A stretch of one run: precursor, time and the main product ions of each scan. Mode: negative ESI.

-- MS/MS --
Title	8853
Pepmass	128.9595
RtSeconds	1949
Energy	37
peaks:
72.775 / 100
68.993 / 54
91.298 / 54

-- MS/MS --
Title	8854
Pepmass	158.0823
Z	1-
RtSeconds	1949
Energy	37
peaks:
72.045 / 100
158.083 / 89

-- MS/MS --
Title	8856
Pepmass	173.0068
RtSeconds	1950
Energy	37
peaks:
75.009 / 100
154.948 / 44
70.960 / 15
76.970 / 2
119.905 / 2

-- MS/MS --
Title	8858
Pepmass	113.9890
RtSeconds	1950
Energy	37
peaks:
74.853 / 100
92.193 / 92

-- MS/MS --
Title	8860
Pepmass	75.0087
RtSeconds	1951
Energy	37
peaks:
75.009 / 100
72.993 / 7

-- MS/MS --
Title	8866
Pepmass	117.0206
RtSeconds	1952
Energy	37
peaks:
73.030 / 100
117.021 / 73
90.010 / 9
70.906 / 5

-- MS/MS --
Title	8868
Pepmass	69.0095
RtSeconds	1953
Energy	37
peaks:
69.009 / 100

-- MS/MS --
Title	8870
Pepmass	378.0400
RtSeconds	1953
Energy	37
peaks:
170.043 / 100
112.986 / 74
102.056 / 63
242.067 / 59
174.078 / 55
216.213 / 44
303.166 / 43
141.992 / 41
169.100 / 39

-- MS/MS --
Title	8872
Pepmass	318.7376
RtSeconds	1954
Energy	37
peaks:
318.738 / 100
126.905 / 25
172.060 / 2
172.043 / 2

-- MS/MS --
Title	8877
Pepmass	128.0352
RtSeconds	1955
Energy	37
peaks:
128.035 / 100
72.103 / 20
55.802 / 10
80.672 / 9
89.706 / 9
69.568 / 9
51.541 / 8
54.075 / 8
57.358 / 8

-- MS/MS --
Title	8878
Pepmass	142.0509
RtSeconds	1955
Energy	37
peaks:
59.722 / 100
122.636 / 89
62.782 / 87
55.986 / 87
55.978 / 86
55.858 / 76

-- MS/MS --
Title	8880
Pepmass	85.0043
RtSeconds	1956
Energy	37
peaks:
85.004 / 100
72.228 / 3
57.993 / 3
80.786 / 2
50.265 / 1
53.232 / 1

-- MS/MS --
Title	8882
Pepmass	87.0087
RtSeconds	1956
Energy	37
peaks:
67.345 / 100

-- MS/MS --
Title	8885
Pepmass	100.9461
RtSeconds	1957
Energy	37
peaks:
100.946 / 100
84.951 / 3
72.343 / 2
96.231 / 1
51.913 / 1
65.473 / 1

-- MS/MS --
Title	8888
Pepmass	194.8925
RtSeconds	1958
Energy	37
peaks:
126.905 / 100
194.893 / 4

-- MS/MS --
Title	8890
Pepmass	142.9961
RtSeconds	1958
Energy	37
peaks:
75.009 / 100
61.074 / 5
139.984 / 5
61.925 / 5
66.939 / 5
78.961 / 5

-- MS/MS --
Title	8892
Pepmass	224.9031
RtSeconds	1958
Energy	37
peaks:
126.905 / 100
224.903 / 3

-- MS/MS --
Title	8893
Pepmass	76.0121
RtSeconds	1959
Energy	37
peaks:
76.012 / 100
72.353 / 9
56.789 / 6
56.267 / 6

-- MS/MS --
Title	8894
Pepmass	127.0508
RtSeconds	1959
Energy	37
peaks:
126.905 / 100
127.052 / 1

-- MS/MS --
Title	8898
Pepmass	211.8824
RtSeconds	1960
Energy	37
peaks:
126.905 / 100
129.118 / 4
81.232 / 4
90.804 / 4
90.010 / 4
52.636 / 4
82.651 / 4

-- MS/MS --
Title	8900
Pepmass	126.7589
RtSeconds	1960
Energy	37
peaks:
126.905 / 100

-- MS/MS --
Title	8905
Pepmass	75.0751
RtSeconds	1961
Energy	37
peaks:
72.993 / 100

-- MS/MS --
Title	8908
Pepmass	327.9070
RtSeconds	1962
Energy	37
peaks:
126.905 / 100
157.053 / 6
73.075 / 6
257.257 / 6
166.022 / 5
251.003 / 5
59.910 / 5

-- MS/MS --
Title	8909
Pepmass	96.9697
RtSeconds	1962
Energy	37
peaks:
78.959 / 100
96.970 / 9
82.880 / 6
77.972 / 5
57.927 / 5

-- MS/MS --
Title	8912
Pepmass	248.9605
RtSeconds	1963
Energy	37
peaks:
112.986 / 100
98.949 / 69
126.905 / 8
140.040 / 5
51.081 / 4

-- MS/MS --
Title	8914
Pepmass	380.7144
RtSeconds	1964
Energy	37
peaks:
126.905 / 100
380.714 / 10

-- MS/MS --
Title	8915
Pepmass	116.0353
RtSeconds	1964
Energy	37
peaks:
89.014 / 100
72.374 / 18
72.377 / 18
104.643 / 13
78.101 / 12
64.666 / 11

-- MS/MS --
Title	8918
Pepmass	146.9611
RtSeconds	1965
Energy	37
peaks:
118.966 / 100
142.142 / 93
74.052 / 82
116.069 / 79

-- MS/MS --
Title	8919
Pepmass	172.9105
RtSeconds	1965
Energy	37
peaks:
75.009 / 100
154.948 / 39
153.051 / 2
152.810 / 2

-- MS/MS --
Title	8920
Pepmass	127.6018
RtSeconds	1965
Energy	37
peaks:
98.446 / 100
97.207 / 94
50.780 / 87

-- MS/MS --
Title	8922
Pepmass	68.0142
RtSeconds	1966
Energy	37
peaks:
68.014 / 100
50.003 / 86
52.105 / 6

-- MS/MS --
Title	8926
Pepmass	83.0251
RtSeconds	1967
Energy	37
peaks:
83.025 / 100
72.892 / 5
53.629 / 5

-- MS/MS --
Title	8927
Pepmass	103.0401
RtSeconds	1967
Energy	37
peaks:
59.014 / 100
72.501 / 21
67.902 / 18

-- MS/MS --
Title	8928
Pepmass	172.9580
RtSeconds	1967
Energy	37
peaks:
75.009 / 100
154.948 / 38
172.958 / 5

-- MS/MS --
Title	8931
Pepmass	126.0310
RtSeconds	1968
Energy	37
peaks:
126.031 / 100
72.552 / 60
76.869 / 45
72.548 / 39

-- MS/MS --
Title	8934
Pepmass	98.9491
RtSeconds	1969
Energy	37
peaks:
98.949 / 100
82.954 / 4

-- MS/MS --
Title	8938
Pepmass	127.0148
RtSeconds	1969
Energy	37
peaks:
126.905 / 100

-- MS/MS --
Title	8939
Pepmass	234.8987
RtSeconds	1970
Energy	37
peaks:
126.905 / 100
85.004 / 33
72.814 / 4
72.811 / 4
223.540 / 3
181.710 / 3
83.422 / 3
50.608 / 3

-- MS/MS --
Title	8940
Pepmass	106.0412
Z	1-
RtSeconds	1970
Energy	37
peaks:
106.041 / 100
65.014 / 8

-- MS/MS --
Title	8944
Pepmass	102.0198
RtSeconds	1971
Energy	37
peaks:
70.622 / 100

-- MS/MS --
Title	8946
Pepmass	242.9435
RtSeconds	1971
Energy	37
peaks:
174.956 / 100
146.962 / 54
118.966 / 22
196.235 / 5
196.798 / 4
109.128 / 4
57.987 / 4

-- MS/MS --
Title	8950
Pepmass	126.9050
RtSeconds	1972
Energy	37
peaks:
126.905 / 100

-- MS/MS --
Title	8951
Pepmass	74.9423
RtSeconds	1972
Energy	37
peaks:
72.993 / 100
70.447 / 27
70.451 / 16

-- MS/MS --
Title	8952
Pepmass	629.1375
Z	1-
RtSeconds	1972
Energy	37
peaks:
78.959 / 100
322.045 / 83
96.970 / 27
310.895 / 6
106.964 / 5

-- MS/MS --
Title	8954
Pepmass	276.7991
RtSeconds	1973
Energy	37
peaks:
126.905 / 100
276.799 / 82

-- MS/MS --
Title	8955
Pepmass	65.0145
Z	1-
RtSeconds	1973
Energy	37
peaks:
65.014 / 100
52.169 / 3

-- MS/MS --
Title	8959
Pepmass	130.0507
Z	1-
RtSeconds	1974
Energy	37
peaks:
88.041 / 100
59.091 / 84
65.972 / 78

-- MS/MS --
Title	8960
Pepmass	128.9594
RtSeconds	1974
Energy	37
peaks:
125.335 / 100
80.948 / 97
112.984 / 92
58.362 / 87
87.443 / 83
89.208 / 82

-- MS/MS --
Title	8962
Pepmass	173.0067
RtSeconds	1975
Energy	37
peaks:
75.009 / 100
154.947 / 34
70.961 / 11

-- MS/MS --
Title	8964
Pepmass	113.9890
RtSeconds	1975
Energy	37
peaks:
93.084 / 100
73.931 / 82
76.603 / 81
50.485 / 79
103.624 / 77
69.187 / 74
54.065 / 73
61.354 / 68

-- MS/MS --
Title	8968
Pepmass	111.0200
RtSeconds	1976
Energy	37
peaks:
111.020 / 100
104.777 / 87
52.419 / 75
64.386 / 73
57.431 / 68

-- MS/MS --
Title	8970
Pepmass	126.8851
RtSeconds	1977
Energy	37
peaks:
126.905 / 100

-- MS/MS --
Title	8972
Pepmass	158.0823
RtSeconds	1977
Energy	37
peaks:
85.360 / 100
56.667 / 93
101.363 / 93
108.277 / 92
52.687 / 91
53.987 / 87

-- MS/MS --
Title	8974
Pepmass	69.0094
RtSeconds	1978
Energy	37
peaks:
69.009 / 100
57.267 / 3

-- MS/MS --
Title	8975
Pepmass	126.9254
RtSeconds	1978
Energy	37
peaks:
126.905 / 100
127.049 / 1

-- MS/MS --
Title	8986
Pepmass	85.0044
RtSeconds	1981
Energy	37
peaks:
85.004 / 100
57.993 / 3
72.230 / 2
72.227 / 2

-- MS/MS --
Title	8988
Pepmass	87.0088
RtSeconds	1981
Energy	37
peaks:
87.009 / 100
57.129 / 51
67.736 / 51
83.990 / 49
57.079 / 49

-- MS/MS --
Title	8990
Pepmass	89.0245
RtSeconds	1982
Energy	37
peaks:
89.024 / 100
72.952 / 2
83.550 / 2

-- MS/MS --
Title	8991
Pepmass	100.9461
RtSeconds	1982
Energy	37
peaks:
100.946 / 100
84.951 / 3
80.098 / 2
89.008 / 2
50.041 / 2
57.010 / 2

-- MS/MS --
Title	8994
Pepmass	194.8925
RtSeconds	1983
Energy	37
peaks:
126.905 / 100
194.893 / 4

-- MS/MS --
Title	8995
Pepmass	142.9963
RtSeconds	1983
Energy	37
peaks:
75.009 / 100
123.932 / 4
53.702 / 4
80.643 / 3

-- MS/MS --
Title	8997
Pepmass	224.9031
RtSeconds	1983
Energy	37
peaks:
126.905 / 100
224.903 / 3

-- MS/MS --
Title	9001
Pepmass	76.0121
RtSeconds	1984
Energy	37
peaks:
76.012 / 100
72.350 / 15
73.997 / 12
62.497 / 8
52.934 / 8

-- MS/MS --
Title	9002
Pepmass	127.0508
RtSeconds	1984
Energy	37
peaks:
126.905 / 100

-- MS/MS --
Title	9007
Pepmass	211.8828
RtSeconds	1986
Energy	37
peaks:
126.905 / 100
211.883 / 5
71.892 / 5
190.136 / 4

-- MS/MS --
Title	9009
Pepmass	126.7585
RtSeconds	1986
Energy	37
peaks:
126.905 / 100

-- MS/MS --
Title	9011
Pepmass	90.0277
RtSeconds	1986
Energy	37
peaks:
77.650 / 100
53.795 / 97
57.574 / 92

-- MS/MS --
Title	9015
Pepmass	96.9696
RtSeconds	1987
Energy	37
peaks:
78.959 / 100
60.169 / 7
51.175 / 7

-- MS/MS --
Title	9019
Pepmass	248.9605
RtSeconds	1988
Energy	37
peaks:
112.986 / 100
98.949 / 62
126.905 / 9
196.927 / 6
140.950 / 6
90.865 / 6
139.097 / 5
239.225 / 5

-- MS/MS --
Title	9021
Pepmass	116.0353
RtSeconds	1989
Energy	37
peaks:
89.014 / 100
65.014 / 12
71.032 / 9

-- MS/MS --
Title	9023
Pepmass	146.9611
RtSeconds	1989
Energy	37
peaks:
52.339 / 100
137.887 / 98
134.591 / 97
62.742 / 91
144.890 / 90
66.902 / 89

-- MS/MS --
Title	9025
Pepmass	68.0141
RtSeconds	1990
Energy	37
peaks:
68.014 / 100
50.003 / 86
66.486 / 6
53.350 / 6
53.306 / 5

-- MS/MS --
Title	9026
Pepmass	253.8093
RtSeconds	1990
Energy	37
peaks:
126.905 / 100
253.810 / 60
105.045 / 7
205.139 / 6

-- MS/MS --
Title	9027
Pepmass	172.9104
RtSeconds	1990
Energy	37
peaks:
75.009 / 100
154.948 / 41
146.949 / 2
76.913 / 2

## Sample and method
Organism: Mus musculus
MS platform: Thermo Q Exactive Plus Orbitrap
Preparation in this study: Hepatocytes extracted on dry ice with 80:20 methanol:water, dried, reconstituted in acetonitrile:methanol:water; mixed mode HILICpak VT50 2D column, Q Exactive Plus, negative ESI, full MS 65-975 m/z.
Run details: material: primary hepatocytes; time: 60 min after glutamine; treatment: 5 mM glutamine resupply after glutamine-free medium; genotype: GLS2 knockout; chromatography: Other; HILICpak VT50 2D column (150 mm x 2.0 mm, 5 µm particle size, Shodex, Japan)
Study: GLS2KO vs WT mouse hepatocytes
